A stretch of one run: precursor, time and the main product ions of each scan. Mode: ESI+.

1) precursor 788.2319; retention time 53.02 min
TALL at m/z 164.0083	184.0733	647.5006.
MEDIUM at m/z 120.9663	339.2901	625.5195	745.4762.
SHORT at m/z 185.0773	463.2246	603.5312.

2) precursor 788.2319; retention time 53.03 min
TALL at m/z 647.5542	745.5222.
MEDIUM at m/z 184.0168	355.0401	371.0330	445.0624	603.6646.
SHORT at m/z 429.0507	665.6316	746.3887.

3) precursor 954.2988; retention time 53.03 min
TALL at m/z 355.1492	356.0958	429.0808	431.1512	891.2264.
MEDIUM at m/z 281.1387	357.1697	371.1089	373.1372	430.0809.

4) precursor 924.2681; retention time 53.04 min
TALL at m/z 429.1196	889.2606.
MEDIUM at m/z 281.1032	340.9563	355.0700	371.1265	445.2324	503.1235	887.7805	888.6050.

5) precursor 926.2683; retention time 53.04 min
TALL at m/z 355.1357	429.1770	891.3962.
MEDIUM at m/z 341.0865	356.2300	357.1508	430.1077	431.1581	889.3762	890.7728.

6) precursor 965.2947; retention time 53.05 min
TALL at m/z 313.2780	521.5272	685.6277	755.6300	782.9459	805.5477	870.6761	884.7585	909.8676	947.8430.

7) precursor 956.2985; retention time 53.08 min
TALL at m/z 343.0482	355.2409	357.1523	429.1056	430.1338	431.0887	432.1259	892.2590.
MEDIUM at m/z 359.0230	371.1221.

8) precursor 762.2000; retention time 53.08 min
TALL at m/z 184.0733.
MEDIUM at m/z 185.0769	186.0777.
SHORT at m/z 164.0082	187.0814	223.0636	355.0698	356.0707	357.0671	621.4858.

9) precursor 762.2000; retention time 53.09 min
TALL at m/z 184.0226	185.0065	355.1013	356.1335	357.0834	371.1157	372.1169	373.1326	445.1252	447.1280.

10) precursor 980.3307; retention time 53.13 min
TALL at m/z 281.0336	429.0378	592.6266	625.4277	780.7841	834.5667	917.2993	920.6040	946.8301	962.6041.

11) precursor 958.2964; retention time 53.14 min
TALL at m/z 284.1214	355.1862	359.1594	431.1249	432.1243	433.1105	449.1252	894.6522	895.4214	896.1196.

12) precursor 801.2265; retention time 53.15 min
TALL at m/z 183.9773	629.6475	630.6592	659.6279	660.5907	741.5957	742.6039	782.6863	783.7765.
MEDIUM at m/z 758.7347.

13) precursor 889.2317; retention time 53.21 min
TALL at m/z 804.6486	870.7229.
MEDIUM at m/z 633.5234	703.7823	704.7279	806.6196	829.6647	830.7035	831.7191	871.7184.

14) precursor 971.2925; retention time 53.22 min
TALL at m/z 955.1700.
MEDIUM at m/z 281.2856	448.4761	496.1771	735.5593	749.6053	859.7148	909.6609	953.0326	956.1520.

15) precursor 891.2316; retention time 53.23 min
TALL at m/z 835.5665.
MEDIUM at m/z 706.6979	780.5421	806.7172	830.3533	856.3352.
SHORT at m/z 431.0207	645.5686	836.6384	872.6838.

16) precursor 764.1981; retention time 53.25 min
TALL at m/z 184.0732	357.0671	623.5012.
MEDIUM at m/z 120.9665	164.0077	185.0772	355.0714	356.0705	601.5157	622.4907.

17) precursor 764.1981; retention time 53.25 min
TALL at m/z 623.5928.
MEDIUM at m/z 357.0998	371.1144	372.1891	373.1235	374.1425	375.1347	447.1404	721.5336.
SHORT at m/z 356.0936.

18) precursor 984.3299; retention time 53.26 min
TALL at m/z 371.1604	747.6620	751.6874	780.7034	966.5687.
MEDIUM at m/z 473.3387	674.6231	752.5446	902.8135	954.3511.

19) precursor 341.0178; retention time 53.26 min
TALL at m/z 324.9875	341.0185.
SHORT at m/z 91.0577.

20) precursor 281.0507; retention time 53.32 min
TALL at m/z 263.1530.
MEDIUM at m/z 205.1469	207.1902	221.2011	223.1618	235.2432	245.1250	263.8825.
SHORT at m/z 123.0471	265.0378.

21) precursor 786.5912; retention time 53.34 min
TALL at m/z 183.9999.
MEDIUM at m/z 184.9941	645.5529	743.4440.
SHORT at m/z 185.9859	727.5511.

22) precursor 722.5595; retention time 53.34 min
TALL at m/z 184.0734.
MEDIUM at m/z 185.0771	186.0778.

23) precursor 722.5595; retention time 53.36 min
TALL at m/z 184.0252	598.5475.
MEDIUM at m/z 185.0043	186.0110	362.2059	364.2667.
SHORT at m/z 704.5333.

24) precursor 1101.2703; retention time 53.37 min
TALL at m/z 344.4175	467.4489	684.0406	720.7782	772.1680	780.6672	781.5857	782.5339	1016.0481	1055.1010.

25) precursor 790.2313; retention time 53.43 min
TALL at m/z 184.0108	605.6176	649.5627.
MEDIUM at m/z 550.3812	648.5739	746.4543.
SHORT at m/z 355.0988	371.0762	373.0760	772.6904.

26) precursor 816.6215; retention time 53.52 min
TALL at m/z 631.5826	675.5574	758.6113.
MEDIUM at m/z 183.9777	579.1080	798.7170.
SHORT at m/z 630.6188	651.1041	757.5939	773.5895.

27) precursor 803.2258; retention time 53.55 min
TALL at m/z 184.0561	638.2074	743.6797	744.6501	759.7805	784.7478	785.6843.
MEDIUM at m/z 564.2018	618.6204	679.6331.

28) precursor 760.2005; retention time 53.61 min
TALL at m/z 184.0266.
MEDIUM at m/z 184.9924	355.0417	371.0657.
SHORT at m/z 266.9535	429.1393	445.1804.

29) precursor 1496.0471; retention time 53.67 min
TALL at m/z 706.6459	725.6624	790.6821.
MEDIUM at m/z 385.4446	756.8122	791.5916	793.7245	889.7321	974.7762	1089.9199.

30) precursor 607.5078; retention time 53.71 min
TALL at m/z 279.2062	551.3312.
MEDIUM at m/z 495.3286	589.5886.
SHORT at m/z 261.2765	267.2281	309.2167	590.4205.

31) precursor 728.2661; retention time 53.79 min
TALL at m/z 487.2489	629.5636	630.5254	669.5129.
MEDIUM at m/z 488.2310	668.5732.
SHORT at m/z 445.0800	545.4871	607.5881	608.5817.

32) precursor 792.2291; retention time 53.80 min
TALL at m/z 184.0733.
MEDIUM at m/z 185.0769.

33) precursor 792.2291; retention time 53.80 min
TALL at m/z 184.0703	651.5907.
MEDIUM at m/z 185.0472	551.4891	650.6031.
SHORT at m/z 550.4858	606.6938.

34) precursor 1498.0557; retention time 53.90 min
TALL at m/z 728.6006	792.6454.
MEDIUM at m/z 714.9587	736.5846	749.5509	807.4738	897.6650	1214.0677	1372.0825	1442.9990.

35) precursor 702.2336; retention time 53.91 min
TALL at m/z 356.9991	371.1176	372.0442	373.0372	431.0461	445.0816	447.1320	684.6762.
MEDIUM at m/z 446.1935	685.5613.

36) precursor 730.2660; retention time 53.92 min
TALL at m/z 266.2408.
MEDIUM at m/z 183.9807	268.2337	670.5223.
SHORT at m/z 420.2629	589.5221	631.5466	671.4995	687.5367	712.7178.

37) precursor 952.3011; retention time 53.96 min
TALL at m/z 355.1385	371.1294	429.1696	889.1039.
MEDIUM at m/z 281.0575	340.9897	445.1485	503.1953	519.2534	651.2537.

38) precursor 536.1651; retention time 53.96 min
TALL at m/z 149.0451	281.0517	299.0623	344.9770.
MEDIUM at m/z 167.0557	221.0847	225.0433	326.9663	359.0294	415.0375.

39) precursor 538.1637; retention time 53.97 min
TALL at m/z 149.0451	281.0517	283.0488	299.0623	300.0630	301.0594	417.0356.
MEDIUM at m/z 151.0418	282.0520	346.9747.

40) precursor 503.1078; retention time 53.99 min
TALL at m/z 149.0451	281.0516	299.0622	344.9768	415.0373.
MEDIUM at m/z 167.0556	221.0844	326.9664	341.0191	359.0292.

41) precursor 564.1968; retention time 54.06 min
TALL at m/z 445.0352	476.0187	519.2179	546.5138	547.3966.
MEDIUM at m/z 423.2491	501.5065	503.4489	504.5165	545.6130.

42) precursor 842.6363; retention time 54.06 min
TALL at m/z 184.0733	305.9806.
MEDIUM at m/z 146.9819	659.5045.
SHORT at m/z 104.1070	121.1009	207.0520	637.5146	657.5715	701.5471.

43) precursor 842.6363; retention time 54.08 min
TALL at m/z 657.6403	783.4795.
MEDIUM at m/z 655.5867	656.5942	659.5015	701.5992	824.7046.
SHORT at m/z 306.0635	784.6266	806.7089.

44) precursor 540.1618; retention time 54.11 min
TALL at m/z 149.0450	151.0417	283.0486	301.0593	302.0595	303.0564	419.0326.
MEDIUM at m/z 285.0456	299.0620	300.0623.

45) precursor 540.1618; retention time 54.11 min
TALL at m/z 507.1484	523.1512.
MEDIUM at m/z 283.0012.
SHORT at m/z 283.9886	285.0117	522.2439.

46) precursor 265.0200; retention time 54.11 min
TALL at m/z 247.2081.
MEDIUM at m/z 139.0797	153.0535	163.1511	167.1338	177.1613	202.0903	207.0543	223.1412	246.2532.

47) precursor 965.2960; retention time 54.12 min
TALL at m/z 623.5669	819.5946	907.5231	947.9636.
MEDIUM at m/z 400.7354	673.2058	732.9514	818.6309	877.8535	948.9253.

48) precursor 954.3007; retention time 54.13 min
TALL at m/z 355.0733	356.1637	429.0569	429.9493	431.0575	503.1219	891.0393.
MEDIUM at m/z 280.9703	357.1145	371.1761.

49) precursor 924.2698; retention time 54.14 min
TALL at m/z 355.0634	429.0830	889.2340	906.0663.
MEDIUM at m/z 340.9865	371.1120	641.7726	820.4469	864.7423	888.2172.

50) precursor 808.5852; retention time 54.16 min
TALL at m/z 184.0441.
MEDIUM at m/z 748.5656	749.5636.
SHORT at m/z 624.6068.

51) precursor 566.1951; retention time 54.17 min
TALL at m/z 311.2010	521.4757	548.4119.
MEDIUM at m/z 251.0139	385.1378	429.3730	503.4414	522.6078	547.5222	549.3274.

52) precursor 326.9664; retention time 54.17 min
TALL at m/z 326.9658.
SHORT at m/z 98.9845	296.9157	311.9417	312.9426.

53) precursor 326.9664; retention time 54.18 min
TALL at m/z 251.0475.
MEDIUM at m/z 175.0051	308.1689	309.2897.
SHORT at m/z 99.0444	267.2606	281.1416.

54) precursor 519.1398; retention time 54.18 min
TALL at m/z 149.0450	281.0515	299.0621	344.9768.
MEDIUM at m/z 167.0555	221.0849	225.0428	326.9638	359.0289.
SHORT at m/z 239.0956.

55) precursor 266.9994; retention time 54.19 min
TALL at m/z 187.1077	229.7389	240.0227	248.9886.

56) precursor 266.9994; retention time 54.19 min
TALL at m/z 211.2122	231.1279	249.1682.
MEDIUM at m/z 123.0560	169.1059	183.1389	195.2293	209.1836	250.1640.
SHORT at m/z 197.1911.

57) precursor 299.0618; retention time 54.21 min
TALL at m/z 239.2410	281.2290	283.0139	283.9457.
MEDIUM at m/z 153.0231	175.2278	206.1165	254.2259	263.2084	267.3123.

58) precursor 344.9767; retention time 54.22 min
TALL at m/z 299.2010	303.0605	327.2397.
MEDIUM at m/z 255.2244	282.0794	300.2326	309.0972	326.1676	328.2490	328.9885.

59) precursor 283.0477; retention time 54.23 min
TALL at m/z 283.0487.
SHORT at m/z 149.0667	254.1794	267.0190	268.0163.

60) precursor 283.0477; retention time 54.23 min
TALL at m/z 265.2433.
MEDIUM at m/z 247.2231	266.2802	266.9780.
SHORT at m/z 171.1372	177.1736	223.2131	227.0130	229.1833	283.0517.

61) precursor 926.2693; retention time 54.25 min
TALL at m/z 780.6353	806.7933	807.6683	866.8751	890.1030	891.3281	908.0133.
MEDIUM at m/z 326.0676	355.1818	908.7238.

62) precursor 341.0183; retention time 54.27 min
TALL at m/z 281.2124	323.2984	325.0667	326.0496.
MEDIUM at m/z 229.2420	295.2917	296.2156	299.3108	326.9294.
SHORT at m/z 324.0861.

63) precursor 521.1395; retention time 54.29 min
TALL at m/z 505.1633.
MEDIUM at m/z 281.0390	282.0352	283.0416.
SHORT at m/z 475.4430	476.4057	502.5383	503.4565	504.2817.

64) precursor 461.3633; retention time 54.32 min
TALL at m/z 141.0601	155.0976	289.1083	303.1309	307.1579.
MEDIUM at m/z 85.0976	99.0336	321.1374	443.3413.
SHORT at m/z 148.9759.

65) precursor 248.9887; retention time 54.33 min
TALL at m/z 231.2323.
MEDIUM at m/z 122.9952	160.9606	175.1632	176.0686	189.0414	189.9646	207.1036	221.0776	232.0241.

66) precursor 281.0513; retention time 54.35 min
TALL at m/z 263.2616.
MEDIUM at m/z 109.0538	123.1101	173.1316	223.1270	238.9205	245.1563	249.0778	253.0391	264.2309.

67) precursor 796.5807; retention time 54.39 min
TALL at m/z 183.9965	753.5320.
MEDIUM at m/z 655.5835	673.5564.
SHORT at m/z 412.2739	505.2658	737.5137.

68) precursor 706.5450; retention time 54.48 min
TALL at m/z 184.0238	266.2187	706.5508.

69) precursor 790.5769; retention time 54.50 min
TALL at m/z 183.9716	605.5891	649.5662	730.5278.
MEDIUM at m/z 550.3749	731.5483.
SHORT at m/z 606.6459	747.5328	772.6776.

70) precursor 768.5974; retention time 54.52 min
TALL at m/z 184.0603	768.5938.
MEDIUM at m/z 185.0314	627.6122	709.5444.
SHORT at m/z 186.0567	526.3807	527.3920	528.3991	585.5958.

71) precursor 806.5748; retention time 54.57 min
TALL at m/z 747.5376.
MEDIUM at m/z 183.9893	623.5372.
SHORT at m/z 746.8203	748.4736.

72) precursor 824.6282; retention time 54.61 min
TALL at m/z 183.9727	765.5985	766.5938	806.5333.
MEDIUM at m/z 357.0824	639.5167	742.6573	743.7456	761.6461	807.3964.

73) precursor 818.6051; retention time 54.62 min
TALL at m/z 184.0364.
MEDIUM at m/z 633.5854	677.5848	759.5720.
SHORT at m/z 635.5984	800.6969.

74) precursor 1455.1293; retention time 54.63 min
TALL at m/z 720.6600	721.6860	734.6124	735.6697.
MEDIUM at m/z 719.6154	903.5961	918.7562	1396.1184	1428.0417.
SHORT at m/z 749.6096.

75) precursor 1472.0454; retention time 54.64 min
TALL at m/z 706.6369	735.5818	736.7671	766.6433.
MEDIUM at m/z 319.2111	737.6932	738.7736	750.5216.
SHORT at m/z 767.7286	783.0280.

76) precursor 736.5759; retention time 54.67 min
TALL at m/z 184.0019.
MEDIUM at m/z 184.9816	185.9785.

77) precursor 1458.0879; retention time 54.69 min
TALL at m/z 692.6067	766.7681.
MEDIUM at m/z 693.6445	721.7487	722.7836	736.8174	816.8801	875.7268	919.8553	1413.4705.

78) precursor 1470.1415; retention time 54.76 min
TALL at m/z 734.7739	735.6967	736.6267.
MEDIUM at m/z 748.6658	749.6777	750.6748.
SHORT at m/z 918.7545	919.7310	1411.1998.

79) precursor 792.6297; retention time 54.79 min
TALL at m/z 184.0386	651.5779	734.6141.
SHORT at m/z 526.4304	552.4204	607.6055	732.4969	733.5752.

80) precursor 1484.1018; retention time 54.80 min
TALL at m/z 734.6566	750.6047.
MEDIUM at m/z 716.6155	735.6638	736.6554	742.8996	749.7551	766.6861	768.7828	1425.3646.

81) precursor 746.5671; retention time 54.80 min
TALL at m/z 184.0376	703.5480.
MEDIUM at m/z 605.5463.
SHORT at m/z 386.2443	623.5912.

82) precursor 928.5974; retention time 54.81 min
TALL at m/z 252.1449	264.2383	689.5264	774.6603	796.8612	798.6951	868.5702	910.7905	912.6351	928.5944.

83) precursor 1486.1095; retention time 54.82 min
TALL at m/z 718.6321	720.6162	734.6744	735.6472	750.5847	751.8518	766.6085	768.6590	1119.1477.
MEDIUM at m/z 769.6672.

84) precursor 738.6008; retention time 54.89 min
TALL at m/z 184.0735	185.0771	186.0778.
MEDIUM at m/z 187.0811.

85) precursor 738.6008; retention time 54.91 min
TALL at m/z 183.9864	184.9727	185.9912.
MEDIUM at m/z 186.9733	679.4965.
SHORT at m/z 188.0428.

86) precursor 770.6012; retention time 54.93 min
TALL at m/z 184.0457.
MEDIUM at m/z 185.0219	186.0509	629.5961	711.5500	727.5526.

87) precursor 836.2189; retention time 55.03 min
TALL at m/z 184.0404	355.0443	357.0476	371.1100	373.0728	429.1705	431.1482	445.0966	447.1341	651.5970.

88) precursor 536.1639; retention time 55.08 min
TALL at m/z 149.0451	281.0516	299.0622	415.0373.
MEDIUM at m/z 167.0556	221.0846	223.0637	341.0183	344.9767	359.0290.

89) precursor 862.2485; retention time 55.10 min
TALL at m/z 184.0348	341.0634	355.1458	371.1274	429.1120	445.1580	655.3114	677.6024	844.0044.
MEDIUM at m/z 801.6595.

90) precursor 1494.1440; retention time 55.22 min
TALL at m/z 734.6448	760.6675.
MEDIUM at m/z 748.6857	759.6780	774.6885.
SHORT at m/z 735.6116	758.6761	917.6273	943.7709	1435.2119.

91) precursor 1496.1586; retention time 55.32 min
TALL at m/z 734.6624	735.6592	736.6653	760.6694	761.6648	762.6841.
MEDIUM at m/z 749.6836	775.6918	776.6813	1437.2974.

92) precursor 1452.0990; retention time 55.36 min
TALL at m/z 718.6168	734.7422.
MEDIUM at m/z 717.6124	732.6984	735.6792	748.7067	917.8066.
SHORT at m/z 716.6283	736.6824	901.8241.

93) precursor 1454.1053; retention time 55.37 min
TALL at m/z 720.6495	734.5863.
MEDIUM at m/z 718.6312	719.6036	735.6477	748.6571	1395.0717.
SHORT at m/z 736.6086	749.6459	903.7618.

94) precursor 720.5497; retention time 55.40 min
TALL at m/z 579.6138.
MEDIUM at m/z 184.0442	551.5734	577.6248	578.6351.

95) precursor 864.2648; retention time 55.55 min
TALL at m/z 354.9983	815.1538.
MEDIUM at m/z 281.0123	371.0702	429.0589	445.0855	503.0762	519.1362	577.0213	829.2418.

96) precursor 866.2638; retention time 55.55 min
TALL at m/z 355.0077	357.0450	817.2225.
MEDIUM at m/z 356.0145	431.1577	445.1138	447.1493	505.1322	816.2993	831.2455.

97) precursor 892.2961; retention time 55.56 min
TALL at m/z 355.0801	815.2638.
MEDIUM at m/z 281.1276	341.0716	371.1343	429.0995	445.2034	503.2243	577.2000	829.3243.

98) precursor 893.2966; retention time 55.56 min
TALL at m/z 355.0647	356.0801	357.0686	371.1774	817.2723	831.3975.
MEDIUM at m/z 429.1961	431.1490	505.1900	816.4141.

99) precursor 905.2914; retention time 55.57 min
TALL at m/z 353.0460	635.4769	637.0895	638.1395	845.5862	860.6479	886.9373.
MEDIUM at m/z 760.6384	846.7012	887.8064.

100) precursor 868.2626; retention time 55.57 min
TALL at m/z 357.1229	819.2444	833.1874.
MEDIUM at m/z 355.1406	356.1642	358.1525	359.1300	431.0725	505.1095	818.0981.

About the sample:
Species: Mus musculus
MS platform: LTQ Orbitrap Velos Pro
Preparation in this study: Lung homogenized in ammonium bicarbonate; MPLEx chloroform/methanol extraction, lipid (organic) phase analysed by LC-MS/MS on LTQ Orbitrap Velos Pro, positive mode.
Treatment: mock inoculation (PBS)
Material: lung
Time: 7 days
Method: lipidomics LC-MS/MS positive mode, LTQ Orbitrap Velos Pro
Dataset: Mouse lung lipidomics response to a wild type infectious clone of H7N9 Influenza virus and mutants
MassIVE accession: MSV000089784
